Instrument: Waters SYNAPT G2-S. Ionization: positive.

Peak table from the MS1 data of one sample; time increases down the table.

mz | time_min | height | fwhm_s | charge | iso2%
145.031 | 4.80 | 1.1e2 | 4 | - | -
102.006 | 4.80 | 3.7e2 | 9 | - | -
218.105 | 4.80 | 2.7e2 | 3 | - | -
281.099 | 4.80 | 1.6e2 | 4 | - | -
191.937 | 4.81 | 3.5e2 | 2 | - | -
171.145 | 4.81 | 3.3e2 | 7 | - | -
214.915 | 4.82 | 3.3e2 | 2 | - | -
140.959 | 4.82 | 2.0e2 | 3 | - | -
174.144 | 4.82 | 1.5e2 | 3 | - | -
182.957 | 4.82 | 4.1e2 | 2 | - | -
142.957 | 4.82 | 1.5e2 | 2 | - | -
161.091 | 4.82 | 1.5e2 | 11 | - | -
222.957 | 4.82 | 1.3e2 | 6 | - | -
233.077 | 4.82 | 1.2e2 | 13 | - | -
184.882 | 4.82 | 1.0e2 | 3 | - | -
141.977 | 4.83 | 2.2e2 | 2 | - | -
138.958 | 4.83 | 1.4e2 | 4 | - | -
97.955 | 4.83 | 1.3e2 | 8 | - | -
136.926 | 4.84 | 2.8e2 | 10 | - | -
163.035 | 4.85 | 1.0e2 | 4 | - | -
114.964 | 4.85 | 2.4e2 | 6 | - | -
94.958 | 4.85 | 2.4e2 | 4 | - | -
413.274 | 4.85 | 2.2e2 | 14 | - | -
214.139 | 4.85 | 1.7e2 | 4 | - | -
187.123 | 4.85 | 1.7e2 | 4 | - | -
181.104 | 4.85 | 1.6e2 | 9 | - | -
98.964 | 4.85 | 1.2e2 | 7 | - | -
199.178 | 4.85 | 9.5e1 | 4 | - | -
118.081 | 4.86 | 2.0e2 | 8 | - | -
125.102 | 4.86 | 1.9e2 | 1 | - | -
127.950 | 4.86 | 1.6e2 | 6 | - | -
151.915 | 4.86 | 1.5e2 | 5 | - | -
229.137 | 4.86 | 1.2e2 | 7 | - | -
112.949 | 4.86 | 1.0e2 | 9 | - | -
246.863 | 4.86 | 9.0e1 | 5 | - | -
193.927 | 4.86 | 1.5e2 | 3 | - | -
182.188 | 4.89 | 1.0e2 | 5 | - | -
173.044 | 4.90 | 1.9e2 | 7 | - | -
110.004 | 4.90 | 1.8e2 | 4 | - | -
112.966 | 4.90 | 1.5e2 | 5 | - | -
114.958 | 4.90 | 1.5e2 | 7 | - | -
141.931 | 4.90 | 1.3e2 | 8 | - | -
156.957 | 4.90 | 1.2e2 | 10 | - | -
89.933 | 4.90 | 1.1e2 | 4 | - | -
241.882 | 4.90 | 1.0e2 | 6 | - | -
183.110 | 4.90 | 2.6e2 | 6 | - | -
233.079 | 4.91 | 1.8e2 | 7 | - | -
102.006 | 4.91 | 3.1e2 | 9 | - | -
172.130 | 4.91 | 1.4e2 | 7 | - | -
133.059 | 4.91 | 1.1e2 | 4 | - | -
268.911 | 4.92 | 2.1e2 | 6 | - | -
195.119 | 4.92 | 2.1e2 | 4 | - | -
214.138 | 4.92 | 2.1e2 | 4 | - | -
192.945 | 4.92 | 1.7e2 | 8 | - | -
192.936 | 4.93 | 2.1e2 | 4 | - | -
177.944 | 4.93 | 1.2e2 | 7 | - | -
90.970 | 4.93 | 1.0e2 | 7 | - | -
158.000 | 4.93 | 9.4e1 | 3 | - | -
192.155 | 4.94 | 3.1e2 | 2 | - | -
174.146 | 4.94 | 2.0e2 | 3 | - | -
104.002 | 4.95 | 4.1e2 | 3 | - | -
151.916 | 4.95 | 2.8e2 | 2 | - | -
158.956 | 4.95 | 9.4e1 | 2 | - | -
261.137 | 4.95 | 8.6e1 | 3 | - | -
312.327 | 4.95 | 1.5e2 | 6 | - | -
130.003 | 4.95 | 1.4e2 | 6 | - | -
236.938 | 4.95 | 1.3e2 | 3 | - | -
209.976 | 4.96 | 2.3e2 | 2 | - | -
161.007 | 4.96 | 2.0e2 | 7 | - | -
174.124 | 4.96 | 1.4e2 | 5 | - | -
167.912 | 4.96 | 1.2e2 | 5 | - | -
284.239 | 4.97 | 1.4e2 | 3 | - | -
89.065 | 4.97 | 1.2e2 | 3 | - | -
413.277 | 4.97 | 2.1e2 | 4 | - | -
124.964 | 4.97 | 1.3e2 | 3 | - | -
86.012 | 4.97 | 1.2e2 | 7 | - | -
236.936 | 4.97 | 1.1e2 | 5 | - | -
177.124 | 4.97 | 8.6e1 | 3 | - | -
126.965 | 4.97 | 2.2e2 | 6 | - | -
96.965 | 4.97 | 1.3e2 | 7 | - | -
171.027 | 4.97 | 1.2e2 | 3 | - | -
193.925 | 4.97 | 9.3e1 | 3 | - | -
201.884 | 4.98 | 1.8e2 | 5 | - | -
109.963 | 4.98 | 1.4e2 | 2 | - | -
118.080 | 4.98 | 1.2e2 | 16 | - | -
241.106 | 4.98 | 8.7e1 | 4 | - | -
131.925 | 4.99 | 2.1e2 | 3 | - | -
172.972 | 4.99 | 1.4e2 | 6 | - | -
192.134 | 4.99 | 1.2e2 | 3 | - | -
179.060 | 4.99 | 1.2e2 | 11 | - | -
250.951 | 4.99 | 1.2e2 | 5 | - | -
199.178 | 4.99 | 1.0e2 | 5 | - | -
200.141 | 4.99 | 3.1e2 | 3 | - | -
161.005 | 4.99 | 1.9e2 | 1 | - | -
214.140 | 4.99 | 1.9e2 | 2 | - | -
138.965 | 4.99 | 1.7e2 | 7 | - | -
195.120 | 5.01 | 2.4e2 | 8 | - | -
181.929 | 5.01 | 2.0e2 | 4 | - | -
200.144 | 5.01 | 2.6e2 | 11 | - | -
383.269 | 5.01 | 1.8e2 | 1 | - | -
